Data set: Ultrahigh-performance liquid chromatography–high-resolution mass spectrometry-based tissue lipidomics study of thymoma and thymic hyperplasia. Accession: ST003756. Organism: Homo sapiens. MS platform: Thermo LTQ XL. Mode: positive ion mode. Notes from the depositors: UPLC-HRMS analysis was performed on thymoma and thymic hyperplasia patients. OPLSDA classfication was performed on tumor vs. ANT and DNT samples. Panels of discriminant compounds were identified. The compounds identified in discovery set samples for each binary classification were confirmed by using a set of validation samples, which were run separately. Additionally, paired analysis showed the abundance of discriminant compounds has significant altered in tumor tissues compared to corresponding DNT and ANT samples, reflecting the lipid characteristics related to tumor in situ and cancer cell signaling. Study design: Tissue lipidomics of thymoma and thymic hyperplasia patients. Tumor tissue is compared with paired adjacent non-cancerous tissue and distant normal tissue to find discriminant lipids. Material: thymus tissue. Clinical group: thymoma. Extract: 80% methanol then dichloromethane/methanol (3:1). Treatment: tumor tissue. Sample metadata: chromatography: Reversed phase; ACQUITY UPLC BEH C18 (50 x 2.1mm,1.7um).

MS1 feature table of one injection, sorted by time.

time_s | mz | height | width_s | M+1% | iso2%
653 | 788.445 | 1.4e4 | 9 | 95 | -
653 | 811.585 | 1.4e4 | 14 | - | -
653 | 788.377 | 1.1e4 | 18 | 74 | -
654 | 197.157 | 2.3e4 | 23 | - | -
654 | 881.629 | 1.8e4 | 16 | - | -
654 | 413.785 | 1.3e4 | 19 | - | -
654 | 827.573 | 1.2e4 | 16 | - | -
654 | 849.624 | 9.8e3 | 9 | - | -
654 | 811.780 | 9.8e3 | 14 | - | -
654 | 812.730 | 9.7e3 | 16 | - | -
654 | 789.505 | 9.5e3 | 6 | - | -
655 | 811.642 | 6.0e4 | 8 | 60 | 25
655 | 811.710 | 5.4e4 | 14 | 65 | -
655 | 200.062 | 1.7e4 | 12 | - | -
655 | 866.652 | 1.6e4 | 19 | 26 | -
655 | 762.576 | 1.4e4 | 5 | - | -
655 | 838.653 | 1.4e4 | 15 | - | -
655 | 425.813 | 9.6e3 | 19 | - | -
656 | 789.588 | 5.5e4 | 17 | 24 | -
657 | 789.647 | 6.9e4 | 17 | 27 | -
657 | 792.627 | 2.9e4 | 20 | - | -
657 | 202.920 | 1.3e4 | 19 | - | -
657 | 789.739 | 1.0e4 | 18 | - | -
657 | 819.114 | 8.9e3 | 15 | 67 | -
657 | 788.345 | 8.7e3 | 7 | 111 | -
658 | 833.649 | 3.6e4 | 17 | 53 | -
658 | 900.682 | 2.2e4 | 11 | 58 | 24
658 | 200.066 | 2.0e4 | 7 | - | -
658 | 788.497 | 2.0e4 | 17 | 44 | -
658 | 425.311 | 1.5e4 | 16 | - | -
658 | 1171.954 | 1.4e4 | 12 | 64 | -
658 | 429.496 | 1.3e4 | 11 | - | -
658 | 273.494 | 1.3e4 | 20 | - | -
658 | 735.609 | 1.2e4 | 15 | 37 | -
658 | 197.408 | 1.1e4 | 22 | - | -
658 | 788.396 | 1.1e4 | 15 | 181 | -
658 | 966.361 | 1.1e4 | 11 | - | -
658 | 812.563 | 8.5e3 | 13 | - | -
659 | 826.569 | 2.4e4 | 12 | - | -
659 | 200.064 | 1.8e4 | 14 | - | -
659 | 618.581 | 1.6e4 | 16 | - | -
659 | 788.480 | 1.5e4 | 17 | - | -
659 | 788.462 | 1.4e4 | 16 | - | -
659 | 811.772 | 1.2e4 | 16 | - | -
659 | 811.574 | 1.1e4 | 17 | 53 | -
660 | 788.565 | 3.7e4 | 20 | 58 | -
660 | 788.514 | 2.5e4 | 16 | 49 | -
661 | 734.605 | 3.0e4 | 16 | - | -
661 | 338.333 | 1.1e4 | 31 | - | -
661 | 788.463 | 1.1e4 | 10 | - | -
662 | 812.648 | 2.5e4 | 12 | - | -
662 | 788.487 | 1.5e4 | 21 | - | -
662 | 811.560 | 1.3e4 | 16 | - | -
662 | 789.723 | 1.1e4 | 19 | - | -
662 | 429.491 | 8.4e3 | 11 | - | -
662 | 637.559 | 5.1e4 | 18 | - | -
664 | 814.608 | 9.5e3 | 7 | - | -
666 | 812.713 | 1.9e4 | 17 | - | -
667 | 384.360 | 2.0e4 | 9 | - | -
667 | 664.588 | 1.0e4 | 20 | 64 | -
667 | 428.337 | 9.6e3 | 19 | - | -
668 | 760.620 | 2.3e4 | 32 | - | -
668 | 788.513 | 1.1e4 | 6 | - | -
668 | 670.577 | 1.0e4 | 17 | - | -
668 | 657.485 | 9.2e3 | 14 | - | -
670 | 198.188 | 1.8e4 | 6 | - | -
670 | 200.065 | 1.2e4 | 9 | - | -
671 | 662.572 | 6.8e4 | 15 | 40 | 9
671 | 890.662 | 3.6e4 | 19 | 55 | 23
671 | 788.676 | 1.7e4 | 22 | - | -
671 | 384.336 | 1.5e4 | 12 | 34 | -
671 | 644.561 | 1.1e4 | 16 | 58 | -
672 | 779.579 | 7.6e4 | 15 | 15 | -
672 | 644.597 | 3.1e4 | 12 | 44 | -
674 | 761.624 | 1.1e4 | 43 | - | -
674 | 690.603 | 9.1e3 | 18 | - | -
674 | 572.441 | 9.0e3 | 97 | - | -
676 | 839.689 | 1.1e4 | 21 | - | -
677 | 650.607 | 3.6e4 | 15 | 31 | -
677 | 200.067 | 1.2e4 | 6 | - | -
678 | 198.189 | 1.7e4 | 16 | - | -
678 | 675.675 | 9.6e3 | 7 | - | -
678 | 812.599 | 8.6e3 | 13 | - | -
679 | 384.336 | 1.4e4 | 16 | - | -
679 | 184.073 | 9.5e3 | 25 | - | -
679 | 756.580 | 8.6e3 | 19 | - | -
680 | 850.667 | 4.3e4 | 21 | 53 | 15
682 | 838.685 | 3.3e4 | 34 | - | -
683 | 788.595 | 4.2e4 | 28 | - | -
683 | 384.357 | 2.1e4 | 9 | 23 | -
683 | 384.336 | 1.8e4 | 17 | 35 | -
683 | 429.416 | 1.1e4 | 16 | - | -
683 | 788.525 | 9.8e3 | 10 | - | -
684 | 811.635 | 1.5e4 | 19 | - | -
684 | 789.588 | 1.4e4 | 20 | - | -
684 | 429.392 | 8.4e3 | 20 | - | -
685 | 842.652 | 2.0e4 | 36 | - | -
685 | 788.569 | 1.7e4 | 23 | - | -
686 | 837.683 | 6.8e4 | 32 | - | -
688 | 338.333 | 9.9e3 | 19 | - | -
